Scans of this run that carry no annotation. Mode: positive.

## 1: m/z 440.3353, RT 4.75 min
1) 85.0263 7
2) 94.0072 7
3) 94.0323 12
4) 95.0832 8
5) 137.1003 8
6) 161.1163 6
7) 173.1268 8
8) 203.1074 8
9) 258.1099 6
10) 263.1607 10
11) 293.1619 7
12) 438.2130 10
13) 438.2982 9
14) 440.3376 100

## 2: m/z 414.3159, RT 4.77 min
1) 82.0651 5
2) 85.0274 8
3) 144.1039 10
4) 147.1158 11
5) 148.1190 6
6) 213.0813 5
7) 217.1939 6
8) 235.2032 10
9) 245.1356 7
10) 255.0925 5
11) 292.1443 7
12) 294.1447 5
13) 412.3056 16
14) 414.3213 100

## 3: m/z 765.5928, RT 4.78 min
1) 280.2643 28
2) 281.2658 10
3) 298.2714 13
4) 316.2853 100
5) 317.2874 24
6) 318.2895 4
7) 765.6019 8

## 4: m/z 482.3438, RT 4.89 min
1) 147.1155 12
2) 165.0918 6
3) 168.1379 5
4) 188.0600 5
5) 189.1321 5
6) 205.2021 5
7) 244.1843 7
8) 286.1265 5
9) 294.2409 6
10) 295.1708 7
11) 401.6649 7
12) 464.3002 6
13) 480.2850 5
14) 482.3481 100

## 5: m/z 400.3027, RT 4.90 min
1) 85.0302 10
2) 97.1006 9
3) 144.1015 12
4) 173.1193 9
5) 183.1724 10
6) 200.1584 9
7) 245.0689 10
8) 267.1400 10
9) 324.2160 9
10) 353.2415 12
11) 389.7097 11
12) 398.2790 13
13) 398.3431 16
14) 400.3060 100

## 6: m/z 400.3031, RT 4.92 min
1) 93.0653 12
2) 109.1010 18
3) 121.1079 14
4) 125.0937 13
5) 163.0786 13
6) 165.1595 13
7) 221.1885 12
8) 223.1059 10
9) 241.1310 11
10) 285.2134 15
11) 296.2898 12
12) 380.8743 14
13) 383.2371 11
14) 400.3034 100

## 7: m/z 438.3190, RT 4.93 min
1) 109.0983 3
2) 129.0673 3
3) 133.1006 4
4) 144.1004 4
5) 145.1038 4
6) 163.1475 4
7) 171.1140 3
8) 173.1321 3
9) 179.1430 4
10) 191.0455 4
11) 277.2159 7
12) 296.2525 3
13) 436.3034 12
14) 438.3204 100

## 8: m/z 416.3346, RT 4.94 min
1) 95.0883 15
2) 155.1068 13
3) 163.1526 13
4) 174.1214 14
5) 196.1131 14
6) 222.0989 14
7) 227.1254 16
8) 301.1295 14
9) 317.1697 17
10) 340.2622 13
11) 377.0987 17
12) 414.3035 15
13) 414.3356 14
14) 416.3355 100

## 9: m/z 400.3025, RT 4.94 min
1) 97.0983 11
2) 99.0826 14
3) 129.0832 11
4) 175.1188 13
5) 209.1171 11
6) 242.9841 14
7) 265.2032 12
8) 324.1330 11
9) 351.1330 11
10) 354.2672 11
11) 359.2889 12
12) 366.2376 10
13) 398.2903 10
14) 400.3050 100

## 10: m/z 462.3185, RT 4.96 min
1) 93.0695 12
2) 99.0828 6
3) 103.0506 7
4) 105.0739 6
5) 107.0902 9
6) 125.0963 6
7) 133.0963 7
8) 135.0771 6
9) 187.1462 8
10) 217.0729 6
11) 230.2494 10
12) 401.2366 7
13) 460.3085 9
14) 462.3216 100

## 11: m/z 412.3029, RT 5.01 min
1) 104.0254 52
2) 106.0241 30
3) 118.0406 75
4) 119.0434 19
5) 120.0390 71
6) 121.1033 21
7) 223.1652 23
8) 280.1639 19
9) 306.1584 19
10) 308.1606 34
11) 395.2472 22
12) 410.2327 23
13) 410.2868 30
14) 412.3026 100

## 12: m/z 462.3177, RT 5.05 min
1) 91.0535 7
2) 99.0798 5
3) 143.0851 7
4) 144.1046 5
5) 145.1034 5
6) 149.0583 6
7) 319.2248 8
8) 387.2795 5
9) 395.1693 5
10) 403.2476 40
11) 404.2547 8
12) 405.2705 6
13) 412.2815 7
14) 462.3207 100

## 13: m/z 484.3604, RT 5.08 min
1) 99.0451 57
2) 145.0463 74
3) 147.0641 100
4) 175.1544 74
5) 185.0950 66
6) 213.1540 77
7) 269.2305 74
8) 295.2255 70
9) 351.2381 68
10) 412.2101 64
11) 466.3062 70
12) 481.2824 64
13) 482.2966 81
14) 482.3595 91

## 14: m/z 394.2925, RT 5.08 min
1) 85.0504 9
2) 86.0340 14
3) 95.0879 10
4) 99.0788 12
5) 123.1152 9
6) 161.0585 12
7) 173.1298 9
8) 243.0745 13
9) 312.1739 10
10) 333.2039 10
11) 346.2769 11
12) 378.2681 9
13) 381.1863 10
14) 394.2950 100

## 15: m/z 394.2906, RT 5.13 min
1) 84.0466 66
2) 84.0904 55
3) 93.0721 59
4) 93.0772 75
5) 121.1011 59
6) 144.0937 57
7) 159.1199 54
8) 161.1337 54
9) 187.1454 55
10) 189.1587 100
11) 246.1290 55
12) 293.2124 68
13) 333.2050 87
14) 334.2005 55

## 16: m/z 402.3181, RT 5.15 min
1) 85.0320 10
2) 95.0859 15
3) 99.0847 11
4) 133.0640 11
5) 145.0523 11
6) 183.1731 15
7) 205.1734 12
8) 212.8895 11
9) 254.2598 11
10) 261.1812 12
11) 339.2348 14
12) 352.8672 11
13) 400.3052 65
14) 402.3217 100

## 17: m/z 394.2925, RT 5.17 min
1) 85.0302 6
2) 95.0840 7
3) 109.1015 6
4) 121.1018 7
5) 123.0776 8
6) 123.1195 12
7) 129.0675 7
8) 135.1187 6
9) 159.1168 7
10) 171.1101 7
11) 215.1781 10
12) 333.1995 11
13) 392.2827 11
14) 394.2971 100

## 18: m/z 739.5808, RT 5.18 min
1) 95.0840 9
2) 214.9137 7
3) 311.2180 9
4) 312.2205 11
5) 324.2692 8
6) 370.2959 100
7) 371.2990 29
8) 372.2988 7
9) 384.3196 7
10) 400.2490 8
11) 437.2063 7
12) 438.1945 9
13) 530.6546 6
14) 671.3965 9

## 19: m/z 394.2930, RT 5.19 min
1) 95.0723 10
2) 107.0901 9
3) 121.0665 9
4) 126.0513 12
5) 135.0700 10
6) 175.1242 11
7) 245.1185 11
8) 268.2627 16
9) 269.2625 9
10) 290.2411 28
11) 333.1989 14
12) 335.3053 31
13) 392.2823 12
14) 394.2937 100

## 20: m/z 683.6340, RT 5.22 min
1) 211.2017 7
2) 227.0592 7
3) 268.2637 100
4) 269.2669 28
5) 270.2689 16
6) 340.1451 7
7) 342.1976 7
8) 370.2954 19
9) 371.3242 83
10) 372.3291 26
11) 373.3380 8
12) 393.3127 9
13) 433.3247 7
14) 681.3632 7

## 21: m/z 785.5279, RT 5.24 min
1) 124.1134 11
2) 235.2026 13
3) 268.2624 80
4) 269.2644 34
5) 271.2758 12
6) 371.3273 70
7) 372.3263 24
8) 393.3064 16
9) 394.3073 11
10) 414.0465 12
11) 414.3224 100
12) 414.3742 15
13) 415.3198 55
14) 416.3304 12

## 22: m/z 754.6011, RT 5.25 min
1) 253.1774 7
2) 268.2306 8
3) 268.2621 100
4) 269.2681 18
5) 371.3245 60
6) 372.3305 24
7) 382.2932 41
8) 383.2980 17
9) 384.2959 12
10) 428.2808 9
11) 575.4639 7
12) 583.3494 9
13) 585.2990 7
14) 752.6289 17

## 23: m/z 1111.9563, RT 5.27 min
1) 240.2289 15
2) 268.2616 100
3) 269.2648 23
4) 351.2223 16
5) 367.0762 17
6) 370.2950 23
7) 371.3258 31
8) 372.3287 32
9) 390.2907 22
10) 393.3050 19
11) 394.3095 19
12) 741.6505 32
13) 742.6482 19
14) 805.5549 16

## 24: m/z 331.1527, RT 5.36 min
1) 90.0586 16
2) 95.0859 25
3) 110.0740 14
4) 113.0588 12
5) 148.9866 100
6) 149.0599 84
7) 150.0621 13
8) 166.9975 21
9) 195.1189 13
10) 237.0054 12
11) 268.2628 46
12) 313.1949 14
13) 329.3121 17
14) 331.1536 18

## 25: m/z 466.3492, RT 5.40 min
1) 81.0722 3
2) 107.0735 4
3) 117.0906 5
4) 134.1020 4
5) 140.1155 4
6) 157.1208 12
7) 167.1089 3
8) 173.1316 7
9) 175.1478 3
10) 189.1648 5
11) 287.2471 4
12) 305.2456 5
13) 464.3365 7
14) 466.3524 100

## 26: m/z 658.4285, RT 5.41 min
1) 239.1289 5
2) 278.2803 5
3) 291.2706 6
4) 306.2741 5
5) 308.2948 26
6) 309.2968 11
7) 326.3033 10
8) 327.3031 7
9) 331.1541 5
10) 341.1176 6
11) 344.3151 100
12) 345.3180 21
13) 365.1266 5
14) 383.1457 8

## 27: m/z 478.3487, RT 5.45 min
1) 81.0292 8
2) 84.0889 6
3) 93.0698 7
4) 121.1059 6
5) 127.1133 6
6) 161.1367 6
7) 167.1398 6
8) 175.1444 10
9) 176.1572 9
10) 187.1042 7
11) 271.2043 7
12) 299.2285 8
13) 363.1801 7
14) 478.3525 100

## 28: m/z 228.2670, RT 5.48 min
1) 129.0854 3
2) 143.1037 8
3) 152.9515 6
4) 155.1042 7
5) 167.1757 6
6) 191.1804 6
7) 192.1756 6
8) 193.1818 6
9) 209.1825 8
10) 211.0886 6
11) 228.2662 100

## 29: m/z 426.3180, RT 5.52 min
1) 85.0270 17
2) 86.0318 11
3) 95.0836 13
4) 121.1122 12
5) 145.0924 15
6) 165.1270 14
7) 169.1226 13
8) 209.1887 12
9) 265.1768 15
10) 283.1520 11
11) 309.0842 15
12) 332.1553 13
13) 355.2493 12
14) 426.3192 100

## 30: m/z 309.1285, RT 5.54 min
1) 121.0683 7
2) 153.0547 8
3) 163.1089 7
4) 183.1783 9
5) 185.1837 9
6) 208.1012 8
7) 235.0497 7
8) 249.1500 7
9) 273.1912 6
10) 280.2639 8
11) 293.2124 10
12) 304.1081 7
13) 307.1858 11
14) 309.1299 100

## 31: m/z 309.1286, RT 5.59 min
1) 117.0874 8
2) 142.9368 8
3) 146.1017 9
4) 159.1053 9
5) 181.1626 11
6) 192.1533 9
7) 275.1700 8
8) 290.1788 12
9) 290.2161 10
10) 291.1702 8
11) 291.2552 12
12) 293.2163 10
13) 307.2384 10
14) 309.1290 100

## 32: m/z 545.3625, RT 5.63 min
1) 93.0691 2
2) 157.1201 4
3) 161.0958 2
4) 184.0720 5
5) 199.1665 2
6) 338.1160 2
7) 357.2263 2
8) 361.2386 2
9) 463.2134 2
10) 503.3139 7
11) 504.3178 3
12) 505.3243 3
13) 543.3227 2
14) 545.3651 100

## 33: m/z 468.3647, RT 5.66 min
1) 85.0299 8
2) 95.0797 9
3) 97.0648 8
4) 104.1081 9
5) 110.1050 8
6) 127.1084 8
7) 128.1072 9
8) 144.1128 8
9) 209.1827 9
10) 289.2496 13
11) 307.2626 12
12) 324.1357 8
13) 429.3401 9
14) 468.3688 100

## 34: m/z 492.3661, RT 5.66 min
1) 85.0237 13
2) 91.0551 12
3) 93.0690 23
4) 99.0789 17
5) 107.0846 11
6) 147.1142 11
7) 179.1842 11
8) 236.1623 11
9) 291.2038 12
10) 383.2443 14
11) 385.2469 13
12) 473.3094 12
13) 490.3506 15
14) 492.3699 100

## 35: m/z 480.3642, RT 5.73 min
1) 94.0786 15
2) 95.0837 13
3) 99.0776 19
4) 123.1148 13
5) 135.1253 16
6) 173.1214 15
7) 179.1098 15
8) 195.1769 15
9) 205.1215 14
10) 421.3686 15
11) 446.3288 17
12) 478.2538 15
13) 478.3191 14
14) 480.3687 100

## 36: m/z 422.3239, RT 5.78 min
1) 109.0816 16
2) 127.1357 14
3) 143.9817 15
4) 145.1070 15
5) 148.0654 14
6) 149.1311 17
7) 161.1315 15
8) 191.1610 16
9) 267.1558 18
10) 320.2885 18
11) 327.2376 15
12) 405.1502 15
13) 420.3395 16
14) 422.3261 100

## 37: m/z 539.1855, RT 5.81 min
1) 114.1434 23
2) 119.0872 21
3) 153.0945 25
4) 169.2033 22
5) 189.1620 25
6) 202.1494 24
7) 215.1559 21
8) 257.2086 24
9) 292.1026 22
10) 294.1996 21
11) 320.1799 25
12) 333.2095 23
13) 475.2457 21
14) 539.1881 100

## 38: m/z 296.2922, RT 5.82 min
1) 93.0692 6
2) 101.0607 9
3) 109.1003 5
4) 159.1129 7
5) 165.1630 9
6) 195.1381 7
7) 221.2271 9
8) 237.2197 5
9) 259.0961 6
10) 261.2161 10
11) 269.0828 5
12) 278.2776 5
13) 279.2106 14
14) 296.2929 100

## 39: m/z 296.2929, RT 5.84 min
1) 91.0533 5
2) 95.0875 4
3) 121.0990 5
4) 175.1552 5
5) 185.0698 4
6) 209.1511 4
7) 214.2536 4
8) 219.0284 4
9) 221.2267 5
10) 240.2378 5
11) 251.1974 4
12) 277.2217 5
13) 279.2347 5
14) 296.2946 100

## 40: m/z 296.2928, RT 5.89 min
1) 105.0696 19
2) 109.1045 21
3) 124.9891 20
4) 135.1184 30
5) 151.1074 23
6) 163.1168 27
7) 184.1448 22
8) 196.1297 26
9) 216.9794 20
10) 242.9342 32
11) 259.2179 20
12) 271.8963 20
13) 279.2318 41
14) 296.2955 100

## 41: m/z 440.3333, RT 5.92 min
1) 130.0489 9
2) 131.0523 8
3) 135.1140 8
4) 145.0456 10
5) 162.1131 14
6) 219.2118 6
7) 241.0850 7
8) 269.1844 8
9) 327.1554 8
10) 397.1549 8
11) 407.2553 6
12) 407.3759 6
13) 423.2314 7
14) 440.3334 100

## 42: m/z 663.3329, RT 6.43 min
1) 221.1420 3
2) 239.0821 5
3) 265.0992 3
4) 543.3878 10
5) 544.3884 7
6) 559.3807 4
7) 561.3988 4
8) 562.3912 6
9) 563.4053 5
10) 583.4385 6
11) 584.4431 3
12) 619.4118 3
13) 661.4514 8
14) 663.3359 100

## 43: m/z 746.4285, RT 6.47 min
1) 443.2019 6
2) 649.4497 100
3) 650.4525 35
4) 651.4579 14
5) 652.4468 6

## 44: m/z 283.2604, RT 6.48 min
1) 95.0877 94
2) 99.1143 60
3) 121.1004 46
4) 128.1210 49
5) 129.1351 48
6) 135.1164 48
7) 139.1482 52
8) 143.1060 48
9) 157.1183 74
10) 163.1474 52
11) 167.1448 71
12) 223.1061 48
13) 247.2409 71
14) 265.2554 100

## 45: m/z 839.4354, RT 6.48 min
1) 265.1057 4
2) 296.2866 4
3) 311.2204 4
4) 427.3918 5
5) 481.2202 5
6) 531.2485 4
7) 655.8665 4
8) 719.4324 6
9) 719.4869 19
10) 737.5032 8
11) 738.5024 16
12) 739.5047 14
13) 740.5104 6
14) 839.4407 100

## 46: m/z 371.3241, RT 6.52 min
1) 97.0984 6
2) 107.0761 6
3) 187.0330 7
4) 195.0616 7
5) 237.0420 6
6) 245.1495 7
7) 268.2623 100
8) 268.3126 6
9) 269.2651 27
10) 310.2727 8
11) 324.3261 19
12) 325.3291 14
13) 369.3859 35
14) 371.3285 20

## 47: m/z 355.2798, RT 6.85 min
1) 85.0280 6
2) 95.0844 8
3) 113.0964 9
4) 137.1293 6
5) 175.1472 5
6) 187.0227 5
7) 189.1612 6
8) 232.1154 5
9) 245.2244 7
10) 263.2383 11
11) 265.0693 8
12) 275.2520 6
13) 337.2709 10
14) 355.2798 100

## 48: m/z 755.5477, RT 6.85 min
1) 99.0804 25
2) 100.0838 11
3) 101.0940 12
4) 115.0743 10
5) 117.0900 13
6) 157.1223 100
7) 158.1257 13
8) 159.1358 12
9) 175.1333 18
10) 215.1605 28
11) 233.1739 26
12) 273.2048 12
13) 291.2183 13
14) 755.5364 11

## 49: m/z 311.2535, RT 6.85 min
1) 95.0331 16
2) 145.1089 13
3) 177.1612 19
4) 237.0964 22
5) 241.0841 14
6) 247.2391 14
7) 248.2421 13
8) 251.1940 14
9) 258.2370 16
10) 261.2158 17
11) 268.2563 24
12) 268.2824 20
13) 309.2394 14
14) 311.2557 100

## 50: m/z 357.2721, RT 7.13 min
1) 108.0836 11
2) 115.1105 42
3) 117.0917 100
4) 118.0942 20
5) 130.0511 10
6) 173.1122 10
7) 175.1334 34
8) 177.1195 11
9) 213.1916 10
10) 233.1743 27
11) 251.1855 10
12) 291.2157 13
13) 309.2298 10
14) 349.2579 18

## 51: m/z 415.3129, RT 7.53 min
1) 101.0963 15
2) 115.1107 30
3) 117.0909 100
4) 118.0940 19
5) 136.1040 9
6) 173.1524 35
7) 175.1316 86
8) 176.1316 18
9) 233.1727 33
10) 251.1851 10
11) 349.2609 8
12) 407.2932 7
13) 408.2481 12
14) 413.3254 11

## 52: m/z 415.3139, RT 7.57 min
1) 99.0799 4
2) 115.0751 11
3) 115.1116 45
4) 116.1158 7
5) 117.0908 100
6) 118.0945 6
7) 135.1019 9
8) 173.1534 22
9) 174.1542 7
10) 175.1313 52
11) 176.1342 8
12) 233.1724 25
13) 291.2154 7
14) 367.2673 6

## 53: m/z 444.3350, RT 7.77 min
1) 101.0959 5
2) 115.0750 4
3) 115.1111 45
4) 117.0908 100
5) 118.0943 7
6) 135.0985 4
7) 173.1528 27
8) 175.1318 69
9) 176.1347 5
10) 233.1742 26
11) 234.1781 4
12) 291.2145 10
13) 349.2589 6

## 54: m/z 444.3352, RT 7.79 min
1) 99.0800 5
2) 101.0958 5
3) 115.0746 8
4) 115.1114 38
5) 117.0907 100
6) 118.0937 7
7) 173.1525 18
8) 175.1316 47
9) 176.1349 7
10) 233.1737 23
11) 291.2147 5

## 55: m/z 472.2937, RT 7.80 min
1) 115.1117 29
2) 117.0907 19
3) 173.1510 42
4) 177.1101 15
5) 188.9984 14
6) 192.0229 14
7) 209.0149 21
8) 212.1015 16
9) 247.0454 32
10) 289.1018 14
11) 290.1710 15
12) 313.2650 20
13) 365.1419 17
14) 472.2931 100

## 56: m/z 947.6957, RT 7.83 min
1) 115.1127 100
2) 117.0925 37
3) 173.1528 66
4) 175.1331 18
5) 231.1956 77
6) 233.1759 23
7) 249.2057 41
8) 291.2216 21
9) 307.2444 24
10) 405.3263 32
11) 424.3377 20
12) 887.6620 90
13) 888.6683 24
14) 889.6786 28

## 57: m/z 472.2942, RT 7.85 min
1) 117.0929 70
2) 153.0948 72
3) 177.0929 64
4) 190.9965 100
5) 191.1697 79
6) 203.0937 89
7) 219.1886 68
8) 251.0495 100
9) 305.0826 72
10) 320.1874 77
11) 365.2329 68
12) 423.1952 94
13) 448.1624 68
14) 472.2898 100

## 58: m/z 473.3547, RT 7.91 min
1) 99.0818 12
2) 101.0950 19
3) 115.0759 18
4) 115.1115 95
5) 117.0914 100
6) 173.1547 43
7) 175.1322 91
8) 231.1942 13
9) 233.1738 54
10) 251.1868 13
11) 291.2131 18
12) 349.2571 15
13) 391.3444 13
14) 471.3605 24

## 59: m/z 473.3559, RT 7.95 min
1) 99.0814 6
2) 101.0964 6
3) 115.0753 8
4) 115.1124 50
5) 117.0915 100
6) 173.1537 34
7) 175.1332 60
8) 176.1360 5
9) 233.1749 25
10) 291.2173 7
11) 367.2679 5

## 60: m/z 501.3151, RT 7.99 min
1) 115.1100 44
2) 117.0926 44
3) 173.1533 29
4) 175.1368 72
5) 189.0072 21
6) 192.0049 18
7) 247.0470 28
8) 249.0601 39
9) 291.2105 21
10) 307.1000 28
11) 309.1055 20
12) 423.1819 18
13) 465.2275 18
14) 501.3198 100

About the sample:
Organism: Homo sapiens
MS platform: maXis
Preparation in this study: Swabs extracted in 50:50 ethanol-water, dried and resuspended with internal standards; UPLC C18 reverse phase, Maxis Impact II QTOF, positive ESI, data-dependent MS/MS.
Study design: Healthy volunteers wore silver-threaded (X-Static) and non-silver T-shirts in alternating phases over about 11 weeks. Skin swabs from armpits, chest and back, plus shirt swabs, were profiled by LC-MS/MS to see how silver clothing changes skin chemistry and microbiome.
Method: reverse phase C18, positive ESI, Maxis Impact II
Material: skin swab, armpit
Time: Week 3
Clinical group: healthy
Project: Lululemon clothes study
